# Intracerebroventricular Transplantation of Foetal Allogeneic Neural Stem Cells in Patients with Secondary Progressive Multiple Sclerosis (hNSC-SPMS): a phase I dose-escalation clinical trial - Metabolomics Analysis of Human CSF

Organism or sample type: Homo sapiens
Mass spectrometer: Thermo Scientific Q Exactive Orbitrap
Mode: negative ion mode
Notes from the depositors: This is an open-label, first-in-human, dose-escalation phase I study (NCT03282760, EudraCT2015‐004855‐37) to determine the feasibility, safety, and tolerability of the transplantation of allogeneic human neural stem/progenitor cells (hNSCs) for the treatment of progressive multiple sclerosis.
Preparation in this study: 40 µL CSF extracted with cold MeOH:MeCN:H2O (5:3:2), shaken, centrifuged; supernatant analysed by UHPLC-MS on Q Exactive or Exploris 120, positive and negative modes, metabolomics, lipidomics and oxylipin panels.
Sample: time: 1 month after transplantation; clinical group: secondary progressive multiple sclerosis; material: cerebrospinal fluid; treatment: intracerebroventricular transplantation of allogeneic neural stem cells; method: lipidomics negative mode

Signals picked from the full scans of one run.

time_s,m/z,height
261,680.5506,1.2e4
261,648.1291,8.2e3
262,170.9104,1.5e4
262,282.2522,1.1e4
262,773.6347,1.0e4
262,433.1208,9.2e3
262,127.0865,7.4e3
263,365.2662,2.1e4
263,719.1496,1.1e4
263,169.0862,1.1e4
263,146.8657,1.0e4
263,166.8345,1.0e4
263,156.1020,8.4e3
263,375.1817,7.6e4
263,155.9102,4.1e4
263,297.1532,4.1e4
263,216.8804,2.1e4
263,168.9133,1.9e4
263,223.3758,1.8e4
263,389.2922,1.6e4
263,455.1655,1.5e4
263,705.5720,1.5e4
263,306.2011,1.3e4
263,1097.9560,1.2e4
263,285.2710,1.1e4
263,582.3784,8.1e3
264,288.0310,7.3e4
264,301.1449,6.7e4
264,206.9742,3.5e4
264,166.9929,3.3e4
264,126.9039,3.2e4
264,164.8389,2.2e4
264,403.0007,1.8e4
264,299.2593,1.7e4
264,205.0900,1.7e4
264,633.0359,1.3e4
264,618.4852,1.1e4
264,236.9851,9.7e3
264,691.5665,7.5e3
264,572.1127,1.9e4
264,551.0332,1.8e4
264,567.0065,1.7e4
264,391.3061,1.6e4
264,320.9979,1.4e4
264,649.0102,1.4e4
264,664.9842,9.9e3
264,731.0133,9.7e3
264,762.3945,8.7e3
264,387.0267,4.8e4
264,469.0296,2.7e4
264,265.9474,1.4e4
264,144.8687,1.1e4
264,605.4468,1.1e4
264,212.9476,9.9e3
264,393.1480,9.5e3
265,453.2055,3.6e4
265,228.1110,8.9e3
265,490.2538,8.4e3
265,445.2400,8.0e3
265,413.1551,6.2e4
265,293.1801,2.5e4
265,173.8850,2.5e4
265,210.9310,2.3e4
265,743.3806,9.8e3
265,192.1138,9.4e3
265,193.8537,9.2e3
265,367.3586,7.4e3
266,485.0040,1.7e4
266,165.0581,1.7e4
266,212.9274,1.2e4
266,301.0241,1.0e4
266,477.2138,4.1e4
266,171.8879,3.9e4
266,376.1854,1.9e4
266,154.9329,1.7e4
266,418.1962,1.5e4
266,438.1773,1.4e4
266,225.1858,1.1e4
266,1098.9586,1.1e4
266,215.0925,8.3e3
266,127.0865,8.2e3
266,243.0534,7.6e3
267,196.8422,1.3e4
267,339.3271,1.2e4
267,347.9741,8.5e3
267,263.9501,3.4e4
267,211.9292,2.0e4
267,273.9789,1.7e4
267,527.2563,1.5e4
267,266.1515,1.2e4
267,205.9973,1.1e4
267,473.2186,9.6e3
267,187.1333,8.6e3
267,239.2015,8.1e3
267,425.0539,7.7e3
268,421.1873,7.3e4
268,501.2055,3.6e4
268,208.9499,1.9e4
268,191.8577,1.8e4
268,257.1758,1.0e4
